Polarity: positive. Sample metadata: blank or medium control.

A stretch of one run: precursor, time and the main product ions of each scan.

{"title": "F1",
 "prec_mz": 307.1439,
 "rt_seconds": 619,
 "peakList": [[305.157, 100.0], [120.986, 2.4], [266.078, 2.1], [140.975, 2.1], [249.087, 2.1]]}

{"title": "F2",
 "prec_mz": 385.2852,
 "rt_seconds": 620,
 "peakList": [[383.273, 100.0], [325.209, 31.6], [255.115, 28.1], [222.971, 21.9], [382.929, 21.9], [345.285, 21.0], [314.984, 19.3], [338.991, 19.3], [139.071, 18.4], [120.997, 16.7], [123.038, 16.7], [80.953, 15.8], [175.131, 14.9], [139.039, 14.0]]}

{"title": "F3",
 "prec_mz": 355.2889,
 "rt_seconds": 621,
 "peakList": [[209.082, 100.0], [353.260, 93.9], [267.037, 81.8], [353.191, 75.8], [184.982, 69.7], [200.068, 63.6], [135.007, 57.6], [300.159, 57.6], [93.030, 51.5], [118.975, 51.5], [124.044, 51.5]]}

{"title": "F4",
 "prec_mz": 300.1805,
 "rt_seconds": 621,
 "peakList": [[132.987, 100.0], [253.179, 70.1], [137.011, 54.4], [283.193, 49.1], [90.977, 43.9], [211.137, 40.3], [187.096, 36.8], [140.986, 35.1], [233.073, 35.1], [256.903, 35.1], [251.959, 31.6], [248.043, 29.8]]}

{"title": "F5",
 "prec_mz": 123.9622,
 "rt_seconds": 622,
 "peakList": [[83.060, 100.0], [116.971, 56.7], [123.966, 51.7], [98.962, 45.0], [84.047, 41.7], [115.964, 28.3]]}

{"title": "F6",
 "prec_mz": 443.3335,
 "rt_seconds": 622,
 "peakList": [[443.334, 100.0], [218.109, 8.5], [173.076, 7.4], [233.096, 7.4], [119.085, 6.9], [441.212, 6.9], [441.296, 6.9], [406.218, 6.4], [305.134, 6.1], [418.941, 6.1], [217.100, 5.9], [341.166, 5.9], [377.217, 5.9], [275.049, 5.6], [276.158, 5.6], [395.232, 5.1], [441.351, 4.5], [140.986, 4.3], [311.103, 4.3]]}

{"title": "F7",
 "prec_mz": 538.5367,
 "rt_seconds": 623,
 "peakList": [[282.280, 100.0], [283.280, 24.8], [281.293, 19.9], [538.536, 18.0], [299.301, 12.1], [221.071, 6.5], [203.056, 5.4], [232.112, 5.4], [489.806, 5.0], [217.045, 4.7], [337.953, 4.6], [475.984, 4.4], [139.111, 4.3], [370.191, 4.1], [254.245, 3.9], [123.043, 3.8], [300.306, 3.5], [370.894, 3.5], [139.154, 3.3], [497.017, 3.3], [217.104, 3.2], [323.179, 3.2]]}

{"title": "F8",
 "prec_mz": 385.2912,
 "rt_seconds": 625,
 "peakList": [[385.290, 100.0], [383.285, 25.0], [284.922, 7.2], [383.190, 6.2], [316.970, 5.8], [326.178, 4.7], [181.113, 4.5], [311.197, 4.5], [244.916, 3.9], [80.947, 3.5], [216.981, 3.5], [319.154, 3.5], [338.332, 3.3]]}

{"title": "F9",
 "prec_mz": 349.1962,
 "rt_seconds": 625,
 "peakList": [[347.165, 100.0], [219.083, 56.0], [204.982, 52.0], [127.936, 44.0], [98.984, 38.0], [207.087, 38.0]]}

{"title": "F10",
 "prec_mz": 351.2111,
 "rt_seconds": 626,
 "peakList": [[349.190, 100.0], [251.145, 9.6], [261.074, 8.3], [306.911, 7.7], [124.081, 7.4], [293.162, 7.4], [236.928, 7.1], [117.960, 6.8], [349.268, 6.8], [123.090, 6.5], [115.967, 6.2], [325.974, 6.2], [293.100, 5.9], [331.145, 5.9], [315.197, 5.6], [221.116, 4.9], [255.050, 4.9]]}

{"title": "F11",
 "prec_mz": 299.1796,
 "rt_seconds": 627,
 "peakList": [[299.182, 100.0], [132.986, 16.4], [283.170, 11.1], [184.890, 7.6], [133.034, 7.3], [135.004, 6.5], [256.128, 5.8], [297.159, 5.8], [119.000, 5.0], [232.917, 5.0], [272.189, 5.0], [80.949, 4.8], [253.174, 4.0]]}

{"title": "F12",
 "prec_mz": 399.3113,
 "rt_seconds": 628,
 "peakList": [[399.308, 100.0], [367.995, 12.1], [397.318, 9.0], [306.995, 8.1], [377.994, 6.6], [78.972, 5.7], [117.951, 5.7], [230.993, 5.7], [232.025, 5.5], [83.089, 5.1], [333.969, 4.8], [339.895, 4.8], [252.927, 4.6], [330.950, 4.6], [96.924, 4.4], [149.980, 4.4], [116.974, 4.0], [387.011, 4.0], [395.969, 3.9], [133.971, 3.7], [217.102, 3.7], [286.054, 3.7]]}

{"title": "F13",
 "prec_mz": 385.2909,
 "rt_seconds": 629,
 "peakList": [[385.291, 100.0], [309.120, 11.1], [383.316, 10.0], [383.268, 8.0], [231.105, 6.6], [383.008, 6.1], [134.028, 5.9], [213.009, 5.5], [217.106, 5.2], [318.996, 5.2], [125.085, 4.8], [338.867, 4.5], [316.966, 4.1], [151.094, 3.9], [382.879, 3.9]]}

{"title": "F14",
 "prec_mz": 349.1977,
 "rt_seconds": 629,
 "peakList": [[347.180, 100.0], [228.194, 58.6], [161.063, 56.9], [232.939, 50.0], [341.954, 46.6], [235.134, 44.8], [291.112, 41.4], [184.891, 37.9], [333.109, 36.2], [137.056, 34.5], [301.051, 34.5], [347.034, 34.5], [82.944, 32.7], [148.956, 29.3], [154.972, 27.6]]}

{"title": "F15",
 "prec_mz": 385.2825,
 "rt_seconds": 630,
 "peakList": [[383.281, 100.0], [383.316, 46.0], [255.120, 38.9], [162.910, 27.4], [249.157, 27.4], [258.073, 25.7], [235.819, 23.9], [321.023, 23.9], [226.208, 18.6], [215.062, 17.7], [217.107, 17.7], [229.088, 17.7], [249.050, 17.7], [251.010, 17.7], [359.181, 15.0], [241.007, 14.2], [273.057, 14.2]]}
